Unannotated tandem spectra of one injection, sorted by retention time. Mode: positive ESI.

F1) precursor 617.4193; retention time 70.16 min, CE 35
221.2237 | 98,
225.2072 | 61,
299.3496 | 48,
511.5189 | 51,
525.5098 | 999,
581.5803 | 73,
599.5172 | 384

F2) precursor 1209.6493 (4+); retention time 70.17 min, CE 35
431.5720 | 294,
559.6732 | 121,
799.4876 | 64,
808.6755 | 198,
905.7429 | 235,
915.9006 | 278,
1032.1555 | 160,
1123.7932 | 210,
1137.8257 | 89,
1178.6069 | 254,
1191.5745 | 176,
1262.0348 | 203,
1355.6560 | 126,
1378.4889 | 287,
1393.2604 | 217,
1442.5424 | 267,
1451.6403 | 61,
1476.2767 | 999,
1575.2428 | 242,
1585.0839 | 200,
1602.4974 | 61,
1670.8934 | 59

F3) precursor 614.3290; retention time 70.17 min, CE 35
237.1920 | 132,
357.2057 | 121,
364.1439 | 165,
387.4625 | 259,
392.1795 | 134,
393.3701 | 261,
451.7526 | 128,
457.3432 | 217,
463.7135 | 209,
472.4338 | 173,
554.3600 | 227,
568.3041 | 283,
569.1138 | 155,
573.0234 | 207,
577.4485 | 345,
578.1225 | 203,
586.3649 | 330,
591.4779 | 158,
594.9997 | 343,
595.7917 | 999,
596.6905 | 850,
599.2902 | 125

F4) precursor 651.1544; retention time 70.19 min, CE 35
271.1041 | 999,
433.1649 | 45,
519.1944 | 626,
565.1578 | 55

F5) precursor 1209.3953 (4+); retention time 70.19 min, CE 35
447.2563 | 77,
541.4178 | 226,
583.3051 | 132,
609.3677 | 999,
811.0830 | 807,
885.0140 | 86,
933.0208 | 263,
989.4379 | 421,
1046.3884 | 239,
1078.4485 | 93,
1128.5690 | 139,
1139.0853 | 62,
1147.5814 | 72,
1189.0577 | 77,
1191.4202 | 203,
1211.5157 | 304,
1259.9995 | 494,
1365.0436 | 332,
1477.0266 | 294,
1629.4589 | 532,
1687.0714 | 138,
1791.9501 | 465

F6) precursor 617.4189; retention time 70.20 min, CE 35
181.0474 | 40,
221.0894 | 131,
233.1060 | 41,
364.0549 | 71,
413.4108 | 54,
525.4129 | 999,
581.5225 | 59,
598.8942 | 57,
599.5457 | 417

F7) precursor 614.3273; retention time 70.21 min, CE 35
316.3512 | 254,
324.2064 | 173,
379.2925 | 306,
412.1412 | 419,
425.2694 | 323,
439.2728 | 286,
449.2821 | 204,
497.6815 | 303,
528.1378 | 196,
541.4194 | 198,
553.5505 | 216,
561.3111 | 186,
566.3802 | 191,
567.6501 | 323,
568.3284 | 161,
570.0417 | 776,
578.7574 | 179,
581.8693 | 508,
595.5650 | 422,
596.4687 | 999,
597.4362 | 628,
604.8950 | 561

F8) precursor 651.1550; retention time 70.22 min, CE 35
271.0886 | 999,
433.2108 | 55,
519.2399 | 560,
565.1122 | 50

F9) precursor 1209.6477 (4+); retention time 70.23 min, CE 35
668.5762 | 155,
692.3462 | 244,
737.5872 | 492,
751.4928 | 193,
753.9052 | 158,
789.2869 | 584,
813.7985 | 244,
857.5375 | 308,
885.4471 | 155,
953.5804 | 255,
1017.5225 | 496,
1036.5421 | 445,
1044.9316 | 173,
1048.3938 | 501,
1116.4111 | 538,
1147.3206 | 258,
1161.3057 | 198,
1168.8015 | 999,
1178.1476 | 198,
1191.9811 | 504,
1435.4086 | 387,
1532.2469 | 630

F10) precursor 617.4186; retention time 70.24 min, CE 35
221.1029 | 86,
511.4313 | 47,
525.4598 | 999,
581.4612 | 69,
598.5782 | 56,
599.4764 | 323

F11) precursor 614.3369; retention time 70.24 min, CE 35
237.2989 | 142,
336.3530 | 276,
354.2630 | 141,
395.3264 | 188,
406.2735 | 147,
510.0085 | 211,
524.2216 | 121,
526.6763 | 169,
542.3145 | 145,
547.2808 | 133,
552.5771 | 158,
554.1477 | 245,
555.6638 | 122,
571.5656 | 400,
579.1174 | 244,
581.9081 | 301,
591.7007 | 214,
595.4031 | 327,
596.4350 | 999,
597.5342 | 264,
604.4597 | 142,
605.2681 | 182

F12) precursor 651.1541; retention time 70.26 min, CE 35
271.0894 | 999,
433.1183 | 62,
519.1622 | 687,
565.3331 | 57,
633.4054 | 43

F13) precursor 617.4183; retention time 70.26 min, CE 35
221.0944 | 100,
225.2414 | 47,
364.3278 | 43,
525.4159 | 999,
581.4885 | 118,
599.5034 | 346

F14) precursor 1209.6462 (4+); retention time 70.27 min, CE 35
560.4160 | 113,
679.0643 | 600,
691.5398 | 466,
804.5604 | 106,
810.5364 | 156,
932.0725 | 283,
1035.8199 | 239,
1042.7749 | 195,
1095.0269 | 309,
1146.7267 | 431,
1149.8417 | 142,
1162.9589 | 627,
1189.4016 | 591,
1192.7369 | 294,
1552.6987 | 999,
1765.0286 | 236,
1969.3666 | 219,
1971.8274 | 161

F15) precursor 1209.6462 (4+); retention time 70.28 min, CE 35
627.6226 | 160,
661.0994 | 78,
803.6427 | 186,
840.6179 | 271,
855.2218 | 97,
856.3875 | 76,
975.7633 | 193,
1036.7985 | 165,
1042.0353 | 89,
1046.5886 | 175,
1160.3149 | 193,
1162.8857 | 218,
1166.5262 | 173,
1173.6382 | 436,
1191.6199 | 583,
1393.5160 | 357,
1470.9310 | 999,
1651.0223 | 251,
1715.5165 | 279,
1866.3860 | 115,
1867.3846 | 173,
1998.4701 | 452

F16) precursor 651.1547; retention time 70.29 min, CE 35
271.0974 | 999,
433.0507 | 57,
519.1964 | 614,
565.0319 | 59

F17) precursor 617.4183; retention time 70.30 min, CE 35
207.0869 | 43,
221.2030 | 89,
225.1743 | 48,
511.3882 | 51,
525.4630 | 999,
581.6257 | 68,
598.4570 | 46,
599.5571 | 353

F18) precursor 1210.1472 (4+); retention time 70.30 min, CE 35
785.3908 | 352,
786.4834 | 218,
810.3951 | 298,
980.1263 | 214,
1001.3411 | 490,
1009.6931 | 999,
1037.4963 | 309,
1047.6602 | 886,
1061.7529 | 872,
1068.8171 | 561,
1087.6753 | 728,
1103.6927 | 245,
1123.8767 | 214,
1181.3438 | 222,
1191.8889 | 384,
1198.4429 | 725,
1224.0458 | 630,
1256.4475 | 252,
1284.6399 | 483,
1332.5459 | 678,
1363.7712 | 776,
1381.9292 | 922

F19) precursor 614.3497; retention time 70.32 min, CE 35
328.9513 | 96,
331.2267 | 109,
383.2984 | 149,
405.6959 | 106,
410.2011 | 224,
425.7436 | 99,
436.3036 | 169,
450.3307 | 110,
451.8719 | 130,
461.5140 | 192,
466.2468 | 169,
499.8997 | 107,
512.2761 | 103,
539.3392 | 95,
542.4725 | 180,
551.5204 | 160,
554.2780 | 110,
579.8932 | 111,
582.4549 | 138,
595.5651 | 538,
596.4064 | 999,
605.3672 | 203

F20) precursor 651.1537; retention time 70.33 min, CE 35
271.0380 | 999,
433.1701 | 61,
519.2095 | 695,
565.2195 | 49

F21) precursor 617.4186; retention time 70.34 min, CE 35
221.0907 | 115,
431.4755 | 58,
459.2455 | 53,
511.4734 | 67,
525.5024 | 999,
581.6050 | 122,
598.8672 | 185,
599.5461 | 339

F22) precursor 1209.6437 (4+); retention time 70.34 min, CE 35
560.9265 | 426,
579.8624 | 364,
595.2756 | 163,
616.9037 | 486,
692.7704 | 173,
885.3145 | 198,
989.7056 | 214,
1191.6514 | 589,
1192.4537 | 282,
1274.7687 | 287,
1475.8479 | 999,
1791.8258 | 335,
1793.9109 | 563,
1838.1857 | 409,
1879.1439 | 355

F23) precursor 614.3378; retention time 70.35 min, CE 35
225.1159 | 120,
307.0232 | 116,
329.1218 | 128,
349.1053 | 138,
395.8940 | 116,
432.2664 | 161,
447.2604 | 336,
453.2167 | 124,
463.9130 | 137,
499.5694 | 153,
538.1591 | 195,
542.2015 | 200,
551.8646 | 137,
553.5368 | 141,
555.4266 | 126,
571.4301 | 156,
578.6237 | 413,
581.5319 | 158,
586.5190 | 149,
595.2321 | 489,
596.2499 | 999,
597.2711 | 154

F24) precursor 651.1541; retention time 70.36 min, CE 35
271.0882 | 999,
433.2114 | 54,
475.2973 | 40,
519.2159 | 649,
565.2180 | 75

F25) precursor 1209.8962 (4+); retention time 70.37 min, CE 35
410.3511 | 585,
469.8857 | 262,
653.7700 | 405,
849.8086 | 999,
910.6531 | 451,
936.3167 | 248,
978.0304 | 389,
1035.6516 | 642,
1047.9829 | 173,
1062.7168 | 364,
1076.3080 | 507,
1122.6270 | 611,
1131.7716 | 163,
1146.4971 | 174,
1147.6602 | 195,
1148.5627 | 186,
1158.4384 | 242,
1192.5879 | 768,
1261.4272 | 174,
1262.0370 | 324,
1276.5667 | 522,
1291.9990 | 267

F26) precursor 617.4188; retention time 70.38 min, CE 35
197.1171 | 52,
221.1314 | 104,
225.2575 | 58,
299.1559 | 45,
364.3568 | 45,
525.4293 | 999,
581.3412 | 102,
598.5891 | 43,
599.4313 | 467

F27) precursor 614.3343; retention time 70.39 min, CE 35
269.0829 | 112,
299.3349 | 85,
367.3169 | 186,
382.2462 | 104,
386.3398 | 105,
425.2914 | 88,
451.7104 | 79,
487.9913 | 89,
509.4564 | 81,
538.7088 | 203,
551.7853 | 136,
567.9694 | 204,
568.7418 | 92,
570.2299 | 203,
577.4355 | 189,
579.1103 | 124,
581.9375 | 165,
582.5440 | 96,
595.5778 | 942,
596.3998 | 999,
597.3691 | 171,
605.2109 | 195

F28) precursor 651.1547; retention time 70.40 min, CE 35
271.1382 | 999,
433.1245 | 40,
519.2137 | 564,
565.2404 | 49

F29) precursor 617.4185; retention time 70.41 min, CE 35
221.1747 | 128,
364.1436 | 42,
511.4434 | 44,
525.4400 | 999,
581.4052 | 95,
599.0770 | 147,
599.6782 | 261

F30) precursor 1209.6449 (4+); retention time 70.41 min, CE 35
470.4794 | 204,
560.8536 | 240,
806.6394 | 184,
827.8112 | 617,
1025.8562 | 213,
1029.6088 | 267,
1043.7192 | 480,
1047.1090 | 260,
1047.7496 | 446,
1074.9498 | 487,
1076.9995 | 342,
1082.9640 | 275,
1084.1459 | 999,
1086.6501 | 347,
1138.5303 | 193,
1147.5245 | 195,
1165.2169 | 489,
1194.0217 | 352,
1460.5397 | 695,
1601.9459 | 334,
1652.8954 | 381,
1717.6678 | 440

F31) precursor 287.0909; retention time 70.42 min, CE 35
202.9996 | 999

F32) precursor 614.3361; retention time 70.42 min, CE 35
301.2578 | 96,
311.3253 | 97,
323.3125 | 105,
392.2151 | 118,
402.3009 | 140,
433.1943 | 98,
439.1158 | 183,
471.5609 | 136,
493.0865 | 116,
528.3800 | 125,
555.5482 | 193,
559.5148 | 154,
567.3055 | 100,
568.2652 | 191,
569.3542 | 173,
577.8439 | 115,
581.4505 | 292,
582.6190 | 275,
585.1498 | 121,
595.5477 | 999,
596.4465 | 785,
597.4232 | 459

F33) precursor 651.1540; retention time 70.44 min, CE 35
271.0904 | 999,
433.1445 | 61,
519.2684 | 640,
565.1534 | 71,
632.3426 | 41,
633.3401 | 46

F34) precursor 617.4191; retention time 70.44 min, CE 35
221.1573 | 126,
364.2864 | 51,
511.5853 | 51,
525.5236 | 999,
581.4435 | 170,
599.4500 | 631

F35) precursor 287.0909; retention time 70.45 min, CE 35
203.0104 | 999

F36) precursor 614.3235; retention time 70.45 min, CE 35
230.1637 | 221,
263.3201 | 164,
297.1298 | 158,
323.1795 | 233,
328.1413 | 189,
333.0700 | 168,
423.1651 | 170,
425.3585 | 240,
440.9461 | 171,
448.3863 | 227,
453.3521 | 136,
461.5629 | 178,
525.3005 | 147,
559.5098 | 229,
568.1933 | 235,
573.0958 | 240,
581.2004 | 189,
593.2706 | 134,
595.4235 | 656,
596.3707 | 999,
600.3790 | 145,
604.9094 | 477

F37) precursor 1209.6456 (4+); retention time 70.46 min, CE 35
499.2800 | 211,
753.6409 | 218,
881.0895 | 330,
927.9370 | 276,
998.4675 | 290,
1041.6680 | 244,
1047.5051 | 999,
1051.6394 | 170,
1055.3716 | 381,
1076.5837 | 395,
1115.8633 | 846,
1261.1396 | 641,
1261.8452 | 165,
1269.9448 | 306,
1393.2524 | 566,
1533.0377 | 202,
1609.0465 | 426,
1766.0988 | 428,
1780.1061 | 386,
1804.0378 | 306,
1846.9724 | 162,
1930.0399 | 226

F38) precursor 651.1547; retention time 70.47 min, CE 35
271.1582 | 999,
433.2017 | 64,
519.1771 | 646

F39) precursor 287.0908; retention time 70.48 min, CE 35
203.0172 | 999

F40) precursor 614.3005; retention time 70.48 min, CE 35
317.3298 | 95,
385.2611 | 96,
429.2237 | 115,
439.3480 | 309,
464.2559 | 113,
469.4970 | 162,
498.5350 | 240,
500.3941 | 191,
504.0809 | 193,
523.5196 | 98,
532.3513 | 104,
546.9509 | 99,
552.3590 | 95,
568.5759 | 266,
569.5279 | 102,
570.2564 | 113,
577.6016 | 594,
578.2742 | 182,
585.2084 | 182,
586.5236 | 216,
595.3340 | 668,
596.2247 | 999

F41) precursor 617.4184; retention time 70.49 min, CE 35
197.0828 | 40,
221.1934 | 95,
225.1853 | 41,
247.1700 | 50,
287.2736 | 55,
299.2926 | 43,
364.3370 | 68,
391.4338 | 43,
413.4092 | 53,
459.4548 | 43,
507.4171 | 41,
511.5626 | 46,
524.9638 | 103,
525.5867 | 999,
581.6196 | 96,
598.4102 | 60,
599.5361 | 505

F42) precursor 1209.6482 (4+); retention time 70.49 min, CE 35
582.0195 | 245,
831.2435 | 198,
885.4189 | 540,
990.5731 | 151,
1036.7511 | 416,
1047.9860 | 115,
1081.7559 | 109,
1104.7457 | 158,
1117.4271 | 242,
1138.7521 | 343,
1147.6384 | 97,
1164.1383 | 67,
1165.4211 | 221,
1191.6912 | 331,
1238.6993 | 259,
1355.4435 | 579,
1463.9305 | 999,
1516.2472 | 455,
1864.6854 | 345

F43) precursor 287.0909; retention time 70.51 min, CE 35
203.0513 | 999

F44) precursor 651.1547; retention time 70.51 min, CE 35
271.1410 | 999,
519.2327 | 629,
565.1351 | 64

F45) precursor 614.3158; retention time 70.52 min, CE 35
302.1978 | 250,
368.9565 | 212,
449.1353 | 258,
460.1397 | 185,
479.1931 | 460,
499.7468 | 192,
513.5941 | 200,
523.1999 | 262,
528.1408 | 263,
541.0928 | 268,
551.7682 | 240,
553.4249 | 268,
563.3461 | 241,
568.2375 | 224,
570.3694 | 346,
575.6483 | 314,
578.4823 | 580,
581.4361 | 330,
582.3183 | 221,
595.3118 | 929,
596.5086 | 999,
597.4763 | 198

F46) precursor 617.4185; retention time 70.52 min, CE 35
221.1102 | 131,
299.2035 | 63,
391.4730 | 48,
459.4062 | 41,
511.4068 | 59,
525.4947 | 999,
581.4875 | 178,
598.6256 | 66,
599.4759 | 390

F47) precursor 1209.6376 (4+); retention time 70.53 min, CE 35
410.3715 | 165,
634.0645 | 99,
772.9125 | 54,
866.5356 | 158,
885.8633 | 298,
894.6212 | 217,
911.4083 | 590,
918.3606 | 224,
933.8306 | 308,
965.1794 | 100,
1047.3694 | 469,
1137.7034 | 206,
1165.6938 | 737,
1177.9805 | 154,
1192.3274 | 390,
1307.1266 | 549,
1470.8544 | 539,
1476.1757 | 999,
1516.8446 | 207,
1658.1691 | 337,
1742.9384 | 74,
1991.6749 | 206

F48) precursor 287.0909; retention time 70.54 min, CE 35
202.9833 | 999

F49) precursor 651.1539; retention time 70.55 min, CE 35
271.0851 | 999,
433.1978 | 64,
519.2245 | 595,
565.2535 | 68,
632.4412 | 50

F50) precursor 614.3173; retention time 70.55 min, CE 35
271.2138 | 293,
287.2161 | 177,
400.1161 | 160,
449.2459 | 178,
469.5718 | 200,
514.4885 | 142,
521.5504 | 191,
525.8564 | 297,
537.4767 | 356,
555.9285 | 225,
567.2860 | 232,
572.3538 | 450,
575.6660 | 252,
577.3358 | 256,
579.1990 | 137,
581.6646 | 369,
582.5335 | 300,
585.4703 | 261,
595.6354 | 999,
596.4273 | 747,
597.5232 | 178,
598.4522 | 160

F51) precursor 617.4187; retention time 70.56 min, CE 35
221.1942 | 97,
225.1368 | 50,
364.4290 | 56,
525.5207 | 999,
563.3693 | 54,
581.4217 | 66,
599.4908 | 392

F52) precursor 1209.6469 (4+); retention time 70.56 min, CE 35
341.4382 | 429,
417.6077 | 104,
545.6288 | 307,
632.5011 | 153,
745.4792 | 349,
803.7874 | 183,
867.5974 | 278,
909.4038 | 318,
1074.2006 | 522,
1120.8247 | 999,
1142.2394 | 499,
1179.7216 | 159,
1191.7355 | 262,
1193.0288 | 870,
1393.2292 | 806,
1648.0840 | 236,
1756.3762 | 307

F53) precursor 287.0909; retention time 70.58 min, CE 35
203.0030 | 999

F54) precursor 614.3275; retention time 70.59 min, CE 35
295.1377 | 106,
316.9726 | 170,
336.9515 | 96,
398.6725 | 92,
430.9072 | 136,
450.1129 | 88,
479.1421 | 90,
486.5333 | 137,
521.0633 | 147,
523.3331 | 155,
552.7417 | 121,
567.5757 | 160,
568.3488 | 132,
574.7697 | 152,
577.2369 | 286,
581.5682 | 195,
582.6148 | 96,
584.1268 | 117,
595.4234 | 516,
596.3398 | 999,
597.4149 | 128,
604.4855 | 134

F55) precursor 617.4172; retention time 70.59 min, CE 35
181.2165 | 43,
207.2453 | 56,
209.0029 | 41,
221.0565 | 144,
225.1078 | 49,
431.2856 | 48,
511.4133 | 48,
525.5358 | 999,
581.3920 | 122,
598.7675 | 69,
599.4918 | 370

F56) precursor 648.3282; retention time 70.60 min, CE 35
191.0242 | 58,
223.1191 | 101,
274.0890 | 42,
309.2083 | 84,
315.0798 | 88,
327.2187 | 84,
340.6644 | 62,
341.3680 | 152,
373.2816 | 837,
381.2563 | 47,
399.1190 | 94,
415.7786 | 85,
416.4593 | 233,
444.1303 | 51,
502.4864 | 72,
519.3306 | 999,
572.7685 | 59,
573.6069 | 103,
629.5345 | 210,
630.4084 | 150,
631.2212 | 59,
638.7244 | 45

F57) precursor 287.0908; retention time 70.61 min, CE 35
203.0276 | 999

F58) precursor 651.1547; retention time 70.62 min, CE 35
271.1300 | 999,
433.1711 | 52,
475.2047 | 47,
519.2036 | 651,
565.2564 | 63

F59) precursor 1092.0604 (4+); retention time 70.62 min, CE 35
595.4240 | 139,
641.4881 | 102,
784.3993 | 204,
791.4145 | 160,
840.4590 | 117,
954.9042 | 240,
958.6420 | 394,
985.4574 | 350,
1015.7854 | 102,
1048.9824 | 222,
1059.3577 | 395,
1072.2798 | 288,
1074.7659 | 251,
1143.2844 | 146,
1192.1089 | 527,
1325.0020 | 176,
1362.7953 | 999,
1392.6093 | 72,
1413.5909 | 96,
1467.0623 | 95,
1705.5450 | 204,
1788.0320 | 241

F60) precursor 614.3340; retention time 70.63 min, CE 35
229.1680 | 128,
313.3354 | 131,
327.2425 | 138,
341.3360 | 127,
365.1450 | 198,
429.2940 | 166,
439.3826 | 152,
449.2086 | 164,
505.5568 | 125,
513.0278 | 236,
536.3637 | 190,
545.1298 | 303,
554.1212 | 330,
567.5542 | 152,
581.3082 | 212,
582.4228 | 245,
585.1956 | 146,
586.0054 | 131,
595.5740 | 534,
596.4692 | 999,
597.3524 | 145,
598.0536 | 189

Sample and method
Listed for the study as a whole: Petroselinum crispum, blank sample
Acquired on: LTQ-FT (Thermo Fisher Scientific)
Run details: organism: Petroselinum crispum; cultivar: Paramount; tissue: shoot; treatment: cultivation shelf grown
Project: LC-MS analysis of parsley
